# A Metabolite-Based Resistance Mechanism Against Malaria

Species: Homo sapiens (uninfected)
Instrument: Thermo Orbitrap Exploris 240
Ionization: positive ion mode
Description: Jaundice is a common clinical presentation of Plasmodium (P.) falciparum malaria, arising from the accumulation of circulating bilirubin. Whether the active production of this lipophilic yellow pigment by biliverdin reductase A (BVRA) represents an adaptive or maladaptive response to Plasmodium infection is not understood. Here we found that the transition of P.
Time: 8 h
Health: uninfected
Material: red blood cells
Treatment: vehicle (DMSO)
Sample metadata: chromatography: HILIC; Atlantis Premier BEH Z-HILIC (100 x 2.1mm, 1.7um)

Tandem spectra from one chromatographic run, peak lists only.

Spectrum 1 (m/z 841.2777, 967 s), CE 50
strong (>30%): 767.433 831.574

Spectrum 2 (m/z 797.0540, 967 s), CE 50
strong (>30%): 500.602 654.358

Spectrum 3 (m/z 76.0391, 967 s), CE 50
strong (>30%): 56.451 76.039

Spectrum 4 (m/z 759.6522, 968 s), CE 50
strong (>30%): 943.316 1931.594

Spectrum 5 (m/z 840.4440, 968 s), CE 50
strong (>30%): 110.071 129.103
medium (5-30%): 103.965 136.087

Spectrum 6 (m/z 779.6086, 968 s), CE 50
strong (>30%): 726.733

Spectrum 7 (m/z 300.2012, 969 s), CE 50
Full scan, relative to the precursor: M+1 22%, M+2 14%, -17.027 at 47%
strong (>30%): 98.919 106.715 117.220 260.472

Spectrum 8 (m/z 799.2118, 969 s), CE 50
strong (>30%): 425.396 482.524 767.441

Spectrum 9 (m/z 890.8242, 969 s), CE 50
strong (>30%): 587.012 654.359 676.030 691.716

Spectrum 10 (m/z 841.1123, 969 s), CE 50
strong (>30%): 654.352 656.376 772.431 810.387

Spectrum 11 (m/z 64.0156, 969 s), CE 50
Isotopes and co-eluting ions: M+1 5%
strong (>30%): 44.909 54.718 58.066 59.227

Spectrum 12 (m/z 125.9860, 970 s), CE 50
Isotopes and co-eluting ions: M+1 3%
strong (>30%): 84.960 108.045
medium (5-30%): 76.065 93.056

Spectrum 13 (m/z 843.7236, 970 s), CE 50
strong (>30%): 454.604 524.894

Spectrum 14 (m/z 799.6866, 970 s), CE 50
strong (>30%): 402.946 420.467 444.268 472.117 504.224 516.520 520.920 553.303 555.073 573.413 573.692 614.579 625.549 634.093 658.158 689.495 703.861 754.151 758.988 767.452

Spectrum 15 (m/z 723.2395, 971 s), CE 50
strong (>30%): 559.459 654.262

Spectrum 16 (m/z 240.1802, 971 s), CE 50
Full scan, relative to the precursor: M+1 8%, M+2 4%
strong (>30%): 59.600 69.664 74.628 129.544

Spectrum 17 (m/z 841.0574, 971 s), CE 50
strong (>30%): 400.163 767.449

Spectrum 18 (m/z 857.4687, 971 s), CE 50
strong (>30%): 457.686 661.409 725.926 726.437

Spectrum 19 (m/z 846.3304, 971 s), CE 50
strong (>30%): 110.071 129.102
medium (5-30%): 120.081 229.256

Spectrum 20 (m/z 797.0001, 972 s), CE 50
strong (>30%): 486.025 654.364

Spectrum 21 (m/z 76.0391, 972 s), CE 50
strong (>30%): 51.118 54.782 66.611 76.039

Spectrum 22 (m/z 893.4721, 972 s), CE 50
strong (>30%): 455.110 766.393

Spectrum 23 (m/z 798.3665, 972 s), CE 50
strong (>30%): 84.081 86.096 110.071 120.081 129.102

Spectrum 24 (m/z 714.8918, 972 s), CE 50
strong (>30%): 400.973 424.368 442.188 468.507 486.300 507.347 609.203 614.351 635.399 636.976 678.144

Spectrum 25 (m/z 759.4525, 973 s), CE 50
strong (>30%): 662.479 737.686

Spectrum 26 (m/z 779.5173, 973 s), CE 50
strong (>30%): 719.964

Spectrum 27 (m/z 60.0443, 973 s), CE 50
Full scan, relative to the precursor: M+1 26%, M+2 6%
strong (>30%): 43.018 60.044
weak (<5%): 42.034

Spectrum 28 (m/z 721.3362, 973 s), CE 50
strong (>30%): 84.080 86.096 92.078 110.071 120.081 178.014

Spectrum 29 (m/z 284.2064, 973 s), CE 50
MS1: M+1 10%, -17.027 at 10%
strong (>30%): 70.579 72.615 105.410 156.359 241.056

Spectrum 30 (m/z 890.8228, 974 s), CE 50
strong (>30%): 466.289 524.244 654.366 655.355 661.374 767.450

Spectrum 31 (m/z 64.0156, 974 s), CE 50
strong (>30%): 40.417 40.792 41.794 45.942 48.016 49.390 59.767

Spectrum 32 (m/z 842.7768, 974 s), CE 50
strong (>30%): 502.389

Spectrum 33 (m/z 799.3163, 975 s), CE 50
strong (>30%): 407.452 548.657

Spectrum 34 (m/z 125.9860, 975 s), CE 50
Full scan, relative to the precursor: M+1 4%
strong (>30%): 47.671 79.127 84.960 85.237 85.738 108.045
medium (5-30%): 54.432

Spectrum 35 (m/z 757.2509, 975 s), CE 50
strong (>30%): 402.372 412.586 460.971 508.792 533.494 547.234 602.544 638.365 709.745 726.439 729.347

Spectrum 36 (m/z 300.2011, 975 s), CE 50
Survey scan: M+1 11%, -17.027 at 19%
strong (>30%): 57.855 83.281 158.633 173.103 228.419 232.323

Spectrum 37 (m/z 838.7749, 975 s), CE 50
strong (>30%): 110.071 153.859 240.681 744.320

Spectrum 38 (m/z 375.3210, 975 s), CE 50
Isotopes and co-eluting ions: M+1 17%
strong (>30%): 52.081 122.092 321.008 372.047

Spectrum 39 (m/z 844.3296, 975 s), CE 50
strong (>30%): 767.423

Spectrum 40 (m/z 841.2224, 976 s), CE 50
strong (>30%): 553.314 636.281 654.350 767.439 838.845
